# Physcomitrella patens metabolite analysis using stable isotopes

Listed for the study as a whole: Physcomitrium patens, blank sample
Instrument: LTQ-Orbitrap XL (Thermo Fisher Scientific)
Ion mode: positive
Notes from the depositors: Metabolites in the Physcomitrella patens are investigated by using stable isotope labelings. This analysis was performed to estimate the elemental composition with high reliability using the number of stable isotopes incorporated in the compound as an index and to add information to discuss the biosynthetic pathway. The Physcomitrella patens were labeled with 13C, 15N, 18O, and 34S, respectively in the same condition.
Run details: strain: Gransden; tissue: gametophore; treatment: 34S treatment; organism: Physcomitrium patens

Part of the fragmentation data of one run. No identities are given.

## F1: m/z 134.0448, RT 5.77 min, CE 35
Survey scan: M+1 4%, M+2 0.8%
115.975: 100
88.058: 36

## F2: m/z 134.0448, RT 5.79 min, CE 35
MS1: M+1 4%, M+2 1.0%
115.978: 100
88.016: 35

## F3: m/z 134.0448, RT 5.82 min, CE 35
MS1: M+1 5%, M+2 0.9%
116.025: 100
88.045: 35

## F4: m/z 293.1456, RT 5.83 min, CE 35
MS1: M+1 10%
275.147: 18
263.135: 3
256.945: 4
252.141: 5
250.935: 5
147.156: 100

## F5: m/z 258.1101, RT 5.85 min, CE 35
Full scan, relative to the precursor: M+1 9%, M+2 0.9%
104.082: 100

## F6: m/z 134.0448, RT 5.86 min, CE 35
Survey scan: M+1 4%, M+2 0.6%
116.012: 100
88.012: 35

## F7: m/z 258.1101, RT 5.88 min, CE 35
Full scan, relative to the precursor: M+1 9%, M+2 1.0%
104.075: 100

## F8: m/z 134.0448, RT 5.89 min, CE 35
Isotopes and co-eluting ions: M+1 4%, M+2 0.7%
116.061: 100
88.083: 35

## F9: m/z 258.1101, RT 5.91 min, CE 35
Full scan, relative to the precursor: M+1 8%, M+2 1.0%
104.093: 100

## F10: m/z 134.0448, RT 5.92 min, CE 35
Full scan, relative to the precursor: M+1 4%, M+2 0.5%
116.023: 100
88.075: 38

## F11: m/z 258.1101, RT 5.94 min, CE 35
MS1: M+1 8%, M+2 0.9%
104.069: 100

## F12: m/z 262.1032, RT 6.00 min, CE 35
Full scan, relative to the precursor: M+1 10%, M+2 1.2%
246.213: 6
134.089: 85
133.113: 100
88.105: 5
87.039: 8

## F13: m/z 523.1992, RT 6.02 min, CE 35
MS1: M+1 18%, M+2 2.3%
262.150: 100

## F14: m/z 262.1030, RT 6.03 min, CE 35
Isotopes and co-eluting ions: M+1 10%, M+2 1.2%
246.082: 6
134.088: 79
133.095: 100
87.088: 6

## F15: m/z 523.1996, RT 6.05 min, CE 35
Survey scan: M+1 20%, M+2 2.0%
262.145: 100

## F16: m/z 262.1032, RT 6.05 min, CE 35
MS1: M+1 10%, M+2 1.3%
246.109: 5
245.110: 3
134.082: 87
133.125: 100
88.095: 4
87.039: 8

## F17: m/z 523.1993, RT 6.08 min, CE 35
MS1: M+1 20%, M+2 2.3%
262.218: 100

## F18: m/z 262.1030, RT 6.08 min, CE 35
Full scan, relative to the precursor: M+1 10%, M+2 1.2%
246.151: 6
134.073: 81
133.153: 100
88.089: 4
87.087: 7

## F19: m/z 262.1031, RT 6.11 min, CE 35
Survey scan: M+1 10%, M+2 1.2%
246.097: 7
245.137: 4
134.052: 89
133.101: 100
88.041: 5
87.008: 7

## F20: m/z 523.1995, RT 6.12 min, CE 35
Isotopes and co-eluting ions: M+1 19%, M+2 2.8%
504.683: 4
262.140: 100

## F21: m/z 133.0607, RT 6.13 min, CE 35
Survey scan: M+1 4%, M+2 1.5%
123.050: 5
116.026: 6
114.928: 6
105.108: 4
88.107: 4
87.069: 100
73.105: 4

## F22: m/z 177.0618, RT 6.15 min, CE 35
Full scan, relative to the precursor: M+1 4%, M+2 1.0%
134.005: 100
61.056: 27

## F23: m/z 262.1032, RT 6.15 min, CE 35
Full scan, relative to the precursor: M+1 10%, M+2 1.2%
246.098: 7
245.126: 4
134.069: 84
133.105: 100
87.105: 7

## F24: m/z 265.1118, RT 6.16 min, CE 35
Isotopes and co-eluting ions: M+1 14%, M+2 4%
247.192: 4
218.985: 3
156.146: 4
144.092: 56
122.096: 100

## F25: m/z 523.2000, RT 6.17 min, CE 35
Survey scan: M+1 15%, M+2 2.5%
505.902: 30
505.076: 64
487.545: 62
469.241: 13
462.973: 5
448.918: 8
431.040: 8
425.130: 11
343.074: 8
325.875: 31
324.905: 12
306.676: 6
289.813: 18
289.168: 14
288.356: 7
262.224: 100
260.039: 8
258.715: 9

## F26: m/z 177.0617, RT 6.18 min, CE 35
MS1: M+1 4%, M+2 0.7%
134.025: 100
61.054: 28

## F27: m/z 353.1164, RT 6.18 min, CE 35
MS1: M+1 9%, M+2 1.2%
177.061: 100
134.102: 6

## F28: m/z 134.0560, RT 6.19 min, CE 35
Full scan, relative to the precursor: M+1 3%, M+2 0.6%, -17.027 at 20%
117.092: 100
91.097: 65
88.051: 4
61.059: 79

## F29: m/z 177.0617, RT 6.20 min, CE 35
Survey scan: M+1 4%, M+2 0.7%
135.046: 100
134.079: 37
132.045: 13
62.030: 12
61.051: 25

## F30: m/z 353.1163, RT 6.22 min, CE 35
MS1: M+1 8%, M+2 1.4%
177.045: 100
134.087: 5

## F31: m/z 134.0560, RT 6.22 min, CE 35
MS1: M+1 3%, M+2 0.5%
117.009: 100
116.143: 4
91.101: 62
61.080: 76

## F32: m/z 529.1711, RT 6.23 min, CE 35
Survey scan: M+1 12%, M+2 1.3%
510.669: 87
493.302: 10
492.496: 13
491.025: 10
468.920: 94
412.936: 100
411.224: 27
407.094: 24
395.137: 24
377.174: 65
367.153: 38
366.292: 41
363.037: 59
352.909: 96
349.027: 88
348.008: 16
307.096: 24
261.204: 30

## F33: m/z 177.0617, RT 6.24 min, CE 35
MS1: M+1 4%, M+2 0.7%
135.009: 100
134.116: 40
132.020: 16
61.023: 27

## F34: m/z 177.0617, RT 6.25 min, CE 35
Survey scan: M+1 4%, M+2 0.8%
133.995: 100
61.046: 30

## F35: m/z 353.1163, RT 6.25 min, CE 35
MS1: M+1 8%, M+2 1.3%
177.074: 100
134.026: 4

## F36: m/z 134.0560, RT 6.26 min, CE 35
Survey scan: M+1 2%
117.046: 100
91.018: 61
88.042: 3
61.064: 77

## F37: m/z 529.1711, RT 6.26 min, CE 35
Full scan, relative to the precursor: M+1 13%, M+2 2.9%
512.100: 12
511.448: 21
510.271: 11
482.804: 27
469.290: 44
456.983: 18
442.360: 17
406.914: 60
400.394: 15
394.973: 54
382.989: 14
382.242: 22
377.088: 68
367.079: 100
366.224: 31
352.728: 94
349.183: 34
316.722: 14

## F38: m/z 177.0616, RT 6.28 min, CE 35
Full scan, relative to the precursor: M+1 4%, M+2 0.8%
134.028: 100
61.061: 29

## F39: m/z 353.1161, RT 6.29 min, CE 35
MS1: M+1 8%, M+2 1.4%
177.039: 100
134.134: 6

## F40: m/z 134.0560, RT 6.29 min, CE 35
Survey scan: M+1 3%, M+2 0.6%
117.062: 100
116.006: 6
91.053: 60
88.035: 4
61.074: 75

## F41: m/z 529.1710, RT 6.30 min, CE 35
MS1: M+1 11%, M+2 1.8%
511.896: 52
510.969: 31
499.180: 14
469.060: 88
456.940: 29
448.409: 14
438.972: 13
426.900: 13
413.101: 17
409.947: 13
408.373: 29
406.958: 46
367.341: 17
366.701: 41
363.046: 100
353.023: 28
348.932: 21
247.153: 13

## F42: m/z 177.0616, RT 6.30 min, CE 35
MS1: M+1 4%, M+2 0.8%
160.133: 4
137.066: 6
135.098: 100
134.096: 43
132.047: 27
88.073: 3
61.010: 25

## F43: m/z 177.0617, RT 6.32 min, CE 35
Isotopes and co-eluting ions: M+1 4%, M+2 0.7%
134.061: 100
61.046: 28

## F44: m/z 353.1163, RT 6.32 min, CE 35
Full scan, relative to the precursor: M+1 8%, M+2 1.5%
177.085: 100
134.112: 6

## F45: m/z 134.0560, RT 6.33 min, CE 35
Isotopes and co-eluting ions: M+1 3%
117.021: 100
116.028: 15
91.084: 59
88.071: 8
61.049: 76

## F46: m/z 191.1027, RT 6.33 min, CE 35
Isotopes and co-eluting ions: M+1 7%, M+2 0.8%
174.126: 40
173.133: 100
62.063: 25

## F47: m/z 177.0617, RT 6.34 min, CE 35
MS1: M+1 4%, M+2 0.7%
160.054: 6
137.082: 13
135.011: 100
133.989: 30
132.030: 28
88.080: 5
62.029: 11
61.040: 22

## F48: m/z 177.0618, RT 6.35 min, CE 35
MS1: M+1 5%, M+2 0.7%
135.000: 3
134.014: 100
61.051: 31

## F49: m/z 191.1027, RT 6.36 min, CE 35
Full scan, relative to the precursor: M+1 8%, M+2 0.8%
174.125: 37
173.170: 100
144.997: 4
62.045: 26

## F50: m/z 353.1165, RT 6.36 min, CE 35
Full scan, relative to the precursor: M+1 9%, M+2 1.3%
337.166: 3
335.042: 6
309.157: 13
292.912: 4
177.144: 100
134.064: 4

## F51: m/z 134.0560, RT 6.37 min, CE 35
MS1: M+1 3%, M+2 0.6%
117.034: 100
116.081: 38
91.086: 66
88.042: 19
61.039: 80

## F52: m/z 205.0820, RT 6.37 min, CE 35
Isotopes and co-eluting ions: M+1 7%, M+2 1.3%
190.022: 13
188.108: 44
187.023: 10
177.142: 4
159.190: 8
142.061: 6
130.080: 100

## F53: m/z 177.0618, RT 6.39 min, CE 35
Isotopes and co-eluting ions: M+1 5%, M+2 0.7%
135.060: 3
134.057: 100

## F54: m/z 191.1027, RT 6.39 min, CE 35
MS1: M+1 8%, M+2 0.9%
174.105: 37
173.099: 100
144.961: 9
62.067: 28

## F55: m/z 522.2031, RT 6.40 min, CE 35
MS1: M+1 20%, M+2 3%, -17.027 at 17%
504.385: 94
486.838: 35
486.185: 12
325.032: 100
324.257: 15
288.934: 5

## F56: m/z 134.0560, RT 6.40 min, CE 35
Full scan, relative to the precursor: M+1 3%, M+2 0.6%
117.003: 95
116.090: 100
91.101: 61
88.084: 52
74.075: 12
61.021: 82

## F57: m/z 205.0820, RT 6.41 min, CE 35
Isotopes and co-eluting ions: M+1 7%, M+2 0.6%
189.972: 24
188.183: 40
187.084: 21
177.049: 8
175.068: 4
170.183: 4
164.044: 4
163.113: 4
159.047: 10
149.166: 4
145.153: 4
142.151: 6
134.179: 4
130.084: 100
76.051: 35

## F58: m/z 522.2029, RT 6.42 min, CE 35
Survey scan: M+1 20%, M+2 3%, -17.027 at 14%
504.701: 23
503.800: 10
486.810: 19
486.195: 6
324.874: 100

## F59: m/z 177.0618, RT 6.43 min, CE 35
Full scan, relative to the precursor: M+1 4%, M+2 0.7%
133.954: 100

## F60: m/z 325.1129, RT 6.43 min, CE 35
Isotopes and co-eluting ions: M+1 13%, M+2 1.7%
306.885: 47
288.973: 91
288.357: 18
278.961: 4
271.013: 13
265.087: 4
258.823: 33
246.876: 15
217.068: 7
163.020: 100
145.044: 75
127.132: 60
108.998: 4
97.027: 14

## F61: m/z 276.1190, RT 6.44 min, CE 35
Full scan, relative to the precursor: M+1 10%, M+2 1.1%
147.083: 100
130.082: 31

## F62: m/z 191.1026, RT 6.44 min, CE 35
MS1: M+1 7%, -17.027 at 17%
182.063: 6
174.132: 36
173.137: 100
163.038: 7
147.044: 5
144.990: 21
133.038: 6
62.079: 25

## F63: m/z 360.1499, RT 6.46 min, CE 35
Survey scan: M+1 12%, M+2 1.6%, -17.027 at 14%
342.687: 95
324.794: 100
324.027: 10
306.867: 13
289.054: 10
276.909: 5
198.147: 5
180.113: 5

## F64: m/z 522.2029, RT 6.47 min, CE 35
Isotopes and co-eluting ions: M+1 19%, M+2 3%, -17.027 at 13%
504.654: 62
503.973: 22
503.243: 11
486.965: 28
486.351: 8
324.972: 100
324.365: 15
288.831: 3

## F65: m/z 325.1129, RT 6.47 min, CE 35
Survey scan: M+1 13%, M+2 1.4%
306.891: 23
306.188: 4
288.963: 100
288.227: 20
276.744: 4
270.972: 22
258.983: 27
258.231: 5
253.143: 4
246.960: 13
163.135: 75
144.955: 74
127.068: 56
109.117: 4
97.035: 12

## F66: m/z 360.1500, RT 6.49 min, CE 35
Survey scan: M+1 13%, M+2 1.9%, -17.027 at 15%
342.794: 95
341.954: 11
324.810: 100
324.057: 14
306.871: 10
288.999: 13
276.956: 5
198.123: 6
180.066: 5

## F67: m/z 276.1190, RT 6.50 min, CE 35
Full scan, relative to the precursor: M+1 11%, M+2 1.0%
147.082: 100
130.072: 29

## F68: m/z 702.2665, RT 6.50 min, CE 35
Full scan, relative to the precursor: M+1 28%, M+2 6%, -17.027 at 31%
684.842: 49
666.674: 50
450.074: 100
360.229: 37
359.049: 20
356.951: 53
342.900: 47
297.161: 11

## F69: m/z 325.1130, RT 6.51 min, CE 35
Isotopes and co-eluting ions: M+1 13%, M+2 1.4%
306.961: 15
288.892: 100
288.166: 17
270.967: 27
259.070: 16
253.053: 5
246.991: 7
163.098: 57
144.992: 45
127.066: 32
109.117: 4
97.074: 8

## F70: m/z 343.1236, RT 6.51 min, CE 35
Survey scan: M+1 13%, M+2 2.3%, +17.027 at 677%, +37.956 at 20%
326.006: 4
324.989: 100
324.317: 30
307.005: 5
288.911: 12
162.989: 4

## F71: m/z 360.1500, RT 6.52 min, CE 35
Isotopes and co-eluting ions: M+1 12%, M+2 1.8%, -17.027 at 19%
342.783: 90
342.032: 12
324.801: 100
323.772: 9
306.992: 8
306.381: 5
289.097: 11
276.992: 5
198.138: 4
180.130: 5
163.026: 3

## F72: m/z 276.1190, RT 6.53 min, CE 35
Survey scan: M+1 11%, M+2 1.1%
147.049: 100
130.019: 31

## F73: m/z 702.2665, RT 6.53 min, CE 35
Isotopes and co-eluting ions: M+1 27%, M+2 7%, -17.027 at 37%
683.958: 100
522.743: 21
521.557: 67
519.161: 29
504.295: 20
444.959: 62
429.183: 12
276.760: 16
230.249: 34
223.122: 6

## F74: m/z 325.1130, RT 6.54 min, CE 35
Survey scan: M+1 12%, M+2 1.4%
307.024: 12
288.833: 100
270.990: 25
258.892: 17
253.148: 5
247.119: 5
162.999: 42
145.046: 28
127.084: 20
97.118: 4
